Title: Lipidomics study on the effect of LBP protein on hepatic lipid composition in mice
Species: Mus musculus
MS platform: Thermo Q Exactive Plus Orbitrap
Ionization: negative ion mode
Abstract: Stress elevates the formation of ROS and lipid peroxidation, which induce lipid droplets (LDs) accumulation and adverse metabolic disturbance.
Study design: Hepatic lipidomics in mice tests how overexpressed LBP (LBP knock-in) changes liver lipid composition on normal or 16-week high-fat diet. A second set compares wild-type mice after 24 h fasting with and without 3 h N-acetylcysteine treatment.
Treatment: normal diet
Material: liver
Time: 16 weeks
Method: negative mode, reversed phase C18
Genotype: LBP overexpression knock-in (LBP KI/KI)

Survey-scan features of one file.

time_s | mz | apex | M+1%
1242 | 676.875 | 5.5e4 | -
1242 | 678.812 | 5.2e4 | -
1242 | 849.809 | 5.0e4 | -
1243 | 566.900 | 2.7e5 | -
1243 | 395.891 | 1.6e5 | -
1243 | 750.799 | 1.0e5 | -
1243 | 620.843 | 9.7e4 | -
1243 | 756.818 | 9.0e4 | 56
1243 | 828.824 | 8.4e4 | -
1243 | 688.830 | 8.3e4 | -
1243 | 552.855 | 7.9e4 | -
1243 | 295.953 | 7.7e4 | -
1243 | 954.761 | 7.3e4 | -
1243 | 826.812 | 4.5e4 | -
1245 | 458.878 | 2.5e5 | -
1245 | 928.766 | 9.8e4 | -
1245 | 818.786 | 9.7e4 | -
1245 | 912.787 | 9.3e4 | -
1245 | 950.761 | 8.8e4 | -
1245 | 882.771 | 8.3e4 | -
1245 | 789.847 | 7.0e4 | -
1245 | 916.794 | 7.0e4 | -
1245 | 723.814 | 6.4e4 | -
1245 | 673.829 | 6.1e4 | -
1245 | 316.034 | 4.8e4 | -
1246 | 682.812 | 1.1e5 | -
1246 | 860.777 | 8.7e4 | -
1246 | 484.868 | 6.1e4 | -
1246 | 741.815 | 5.6e4 | -
1246 | 703.877 | 5.3e4 | -
1247 | 760.837 | 1.3e5 | -
1247 | 776.812 | 1.2e5 | -
1247 | 546.836 | 1.2e5 | -
1247 | 519.852 | 9.8e4 | -
1247 | 848.807 | 8.9e4 | -
1247 | 478.849 | 7.3e4 | -
1247 | 472.914 | 7.0e4 | -
1247 | 296.949 | 6.4e4 | -
1247 | 1012.732 | 5.5e4 | -
1247 | 608.888 | 5.3e4 | -
1249 | 498.913 | 2.7e5 | -
1249 | 624.864 | 1.3e5 | -
1249 | 392.893 | 1.1e5 | -
1249 | 792.790 | 1.1e5 | -
1249 | 262.805 | 1.1e5 | -
1249 | 396.890 | 9.9e4 | -
1249 | 724.800 | 8.7e4 | -
1249 | 668.839 | 6.9e4 | -
1249 | 621.813 | 5.7e4 | -
1249 | 610.825 | 5.0e4 | -
1249 | 791.800 | 4.3e4 | -
1249 | 542.837 | 4.2e4 | -
1250 | 254.915 | 3.1e5 | -
1250 | 430.925 | 3.0e5 | -
1250 | 390.889 | 2.0e5 | -
1250 | 614.824 | 1.4e5 | -
1250 | 708.825 | 1.3e5 | -
1250 | 796.795 | 1.0e5 | -
1250 | 556.877 | 9.8e4 | -
1250 | 264.933 | 7.7e4 | -
1250 | 876.752 | 7.7e4 | -
1250 | 838.782 | 6.6e4 | -
1250 | 360.972 | 5.9e4 | -
1250 | 451.865 | 5.3e4 | -
1250 | 513.340 | 4.3e4 | -
1250 | 433.873 | 3.9e4 | -
1251 | 640.837 | 1.2e5 | -
1251 | 780.820 | 9.0e4 | -
1251 | 336.939 | 8.8e4 | -
1251 | 864.781 | 8.5e4 | -
1251 | 628.870 | 8.5e4 | -
1251 | 604.807 | 8.4e4 | -
1251 | 605.842 | 7.6e4 | -
1251 | 474.850 | 6.1e4 | -
1251 | 754.820 | 5.7e4 | -
1251 | 880.756 | 5.2e4 | -
1251 | 778.812 | 5.1e4 | -
1251 | 890.794 | 4.4e4 | -
1251 | 460.880 | 4.4e4 | -
1253 | 410.862 | 1.2e5 | -
1253 | 702.809 | 9.9e4 | -
1253 | 572.849 | 9.8e4 | -
1253 | 588.835 | 8.8e4 | -
1253 | 404.927 | 8.7e4 | -
1253 | 393.891 | 8.4e4 | -
1253 | 770.796 | 6.4e4 | -
1253 | 386.857 | 6.4e4 | -
1253 | 812.771 | 5.5e4 | -
1253 | 553.826 | 5.5e4 | -
1253 | 325.904 | 5.3e4 | -
1253 | 854.760 | 5.0e4 | -
1253 | 488.890 | 5.0e4 | -
1253 | 314.931 | 4.4e4 | -
1253 | 394.873 | 3.9e4 | -
1254 | 258.914 | 2.5e5 | -
1254 | 247.808 | 2.3e5 | -
1254 | 384.859 | 1.5e5 | -
1254 | 728.808 | 1.5e5 | -
1254 | 249.806 | 1.2e5 | -
1254 | 676.794 | 1.1e5 | -
1254 | 608.806 | 1.1e5 | -
1254 | 744.781 | 8.9e4 | -
1254 | 411.878 | 6.1e4 | -
1254 | 464.876 | 5.8e4 | -
1256 | 808.766 | 7.3e4 | -
1256 | 672.792 | 6.3e4 | -
1256 | 324.906 | 5.9e4 | -
1256 | 352.910 | 5.1e4 | -
1256 | 645.808 | 4.6e4 | -
1256 | 228.159 | 4.1e4 | -
1257 | 536.819 | 7.7e4 | -
1257 | 790.780 | 5.5e4 | -
1258 | 420.903 | 4.3e4 | -
1260 | 226.964 | 3.3e5 | 16
1260 | 656.817 | 9.3e4 | -
1260 | 215.836 | 4.5e4 | -
1261 | 660.820 | 1.7e5 | -
1261 | 214.996 | 1.2e5 | -
1261 | 560.883 | 9.9e4 | -
1261 | 532.863 | 5.9e4 | -
1263 | 468.832 | 7.8e4 | -
1263 | 582.806 | 5.9e4 | -
1263 | 328.902 | 5.2e4 | -
1263 | 780.755 | 4.2e4 | -
1264 | 472.333 | 4.9e4 | -
1264 | 232.921 | 4.5e4 | -
1264 | 470.869 | 4.0e4 | -
1265 | 332.858 | 9.0e4 | -
1265 | 400.845 | 8.0e4 | -
1265 | 316.873 | 7.5e4 | -
1265 | 225.896 | 5.4e4 | -
1265 | 297.169 | 4.2e4 | -
1269 | 215.024 | 4.3e4 | -
1272 | 217.106 | 4.1e4 | -
1274 | 472.831 | 2.3e5 | -
1274 | 540.818 | 1.2e5 | -
1274 | 417.852 | 6.4e4 | -
1274 | 443.828 | 5.9e4 | -
1274 | 305.874 | 4.3e4 | -
1274 | 514.813 | 4.1e4 | -
1275 | 802.556 | 9.5e4 | -
1275 | 804.572 | 7.0e4 | -
1275 | 439.834 | 5.8e4 | -
1275 | 272.957 | 5.2e4 | -
1275 | 214.992 | 5.1e4 | -
1275 | 670.776 | 4.6e4 | -
1275 | 885.545 | 3.8e4 | -
1276 | 832.766 | 4.1e4 | -
1276 | 576.792 | 3.9e4 | -
1278 | 433.871 | 5.2e4 | -
1278 | 373.860 | 4.9e4 | -
1280 | 215.067 | 4.4e4 | -
1282 | 340.833 | 6.9e4 | -
1282 | 602.789 | 5.5e4 | -
1283 | 336.856 | 3.0e5 | -
1283 | 349.864 | 1.6e5 | -
1283 | 262.767 | 1.4e5 | -
1283 | 270.799 | 1.2e5 | -
1283 | 534.801 | 1.0e5 | -
1283 | 445.846 | 9.9e4 | -
1283 | 262.805 | 9.5e4 | -
1283 | 466.814 | 8.8e4 | -
1283 | 272.796 | 8.3e4 | -
1283 | 252.776 | 7.9e4 | -
1283 | 352.705 | 7.9e4 | -
1283 | 264.765 | 7.7e4 | -
1283 | 362.734 | 7.5e4 | -
1283 | 307.854 | 7.3e4 | -
1283 | 274.794 | 6.5e4 | -
1283 | 404.844 | 5.7e4 | -
1283 | 354.702 | 5.5e4 | -
1283 | 501.804 | 5.3e4 | -
1283 | 317.915 | 5.2e4 | -
1283 | 513.834 | 4.6e4 | -
1283 | 207.917 | 4.2e4 | -
1283 | 485.839 | 4.1e4 | -
1285 | 534.884 | 4.3e4 | -
1287 | 325.860 | 4.1e4 | -
1287 | 515.893 | 3.9e4 | -
1290 | 215.024 | 5.3e4 | -
1291 | 565.849 | 4.2e4 | -
1297 | 493.816 | 3.9e4 | -
1301 | 466.897 | 4.7e4 | -
1304 | 289.936 | 8.0e4 | -
1304 | 596.854 | 4.9e4 | -
1304 | 240.926 | 3.8e4 | -
1305 | 357.923 | 4.4e4 | -
1308 | 213.148 | 4.4e4 | -
1309 | 554.866 | 7.0e4 | -
1309 | 359.870 | 3.8e4 | -
1312 | 728.748 | 5.4e4 | -
1312 | 534.884 | 4.1e4 | -
1315 | 531.837 | 4.3e4 | -
1316 | 515.893 | 3.9e4 | -
1318 | 392.893 | 4.1e4 | -
1318 | 606.814 | 3.9e4 | -
1319 | 215.063 | 4.2e4 | -
1319 | 674.800 | 4.1e4 | -
1319 | 592.773 | 4.0e4 | -
1321 | 215.067 | 4.9e4 | -
1321 | 624.865 | 4.1e4 | -
1321 | 508.813 | 3.9e4 | -
1323 | 303.143 | 4.3e4 | -
1323 | 215.024 | 4.0e4 | -
1324 | 576.800 | 7.2e4 | -
1328 | 214.951 | 4.7e4 | -
1330 | 636.818 | 4.1e4 | -
1331 | 486.879 | 7.4e4 | -
1331 | 376.890 | 4.3e4 | -
1334 | 796.734 | 4.1e4 | -
1337 | 279.855 | 3.9e4 | -
1339 | 660.760 | 4.8e4 | -
1339 | 297.169 | 4.2e4 | -
1341 | 316.034 | 4.6e4 | -
1341 | 758.764 | 4.3e4 | -
1343 | 215.024 | 4.5e4 | -
1343 | 284.193 | 3.9e4 | -
1346 | 564.827 | 4.0e4 | -
1347 | 255.195 | 4.1e4 | -
1349 | 742.787 | 4.6e4 | -
1349 | 768.788 | 4.1e4 | -
1354 | 437.846 | 4.1e4 | -
1356 | 268.751 | 4.7e4 | -
1357 | 536.819 | 5.1e4 | -
1357 | 400.907 | 4.4e4 | -
1358 | 674.800 | 4.7e4 | -
1358 | 628.870 | 4.0e4 | -
1358 | 291.881 | 4.0e4 | -
1361 | 493.239 | 4.3e4 | -
1364 | 442.891 | 4.3e4 | -
1364 | 325.860 | 4.1e4 | -
1364 | 438.871 | 4.0e4 | -
1365 | 716.774 | 4.5e4 | -
1365 | 592.773 | 4.4e4 | -
1365 | 463.850 | 3.9e4 | -
1365 | 318.889 | 3.9e4 | -
1368 | 336.857 | 1.4e5 | -
1368 | 307.854 | 7.9e4 | -
1368 | 262.805 | 6.0e4 | -
1368 | 534.800 | 5.7e4 | -
1368 | 362.734 | 5.5e4 | -
1368 | 225.896 | 4.6e4 | -
1368 | 404.843 | 4.5e4 | -
1368 | 225.958 | 4.0e4 | -
1368 | 443.828 | 3.9e4 | -
1373 | 796.734 | 4.3e4 | -
1373 | 565.849 | 3.9e4 | -
1373 | 267.122 | 3.9e4 | -
1373 | 754.823 | 3.9e4 | -
1373 | 406.878 | 3.8e4 | -
1376 | 225.075 | 4.0e4 | -
1378 | 215.064 | 4.3e4 | -
1380 | 241.179 | 4.3e4 | -
1380 | 802.752 | 4.1e4 | -
1380 | 670.778 | 4.0e4 | -
1380 | 572.788 | 4.0e4 | -
1380 | 628.871 | 3.9e4 | -
1381 | 770.795 | 4.3e4 | -
1386 | 215.024 | 4.7e4 | -
1386 | 513.340 | 4.0e4 | -
1388 | 301.540 | 3.9e4 | -
1391 | 780.759 | 5.0e4 | -
1392 | 307.854 | 4.6e4 | -
1392 | 262.136 | 4.2e4 | -
1392 | 404.843 | 3.9e4 | -
1399 | 534.801 | 4.9e4 | -
1406 | 301.544 | 4.0e4 | -
1406 | 656.820 | 3.9e4 | -
1418 | 377.270 | 3.9e4 | -
1422 | 259.932 | 4.5e4 | -
1426 | 578.865 | 4.1e4 | -
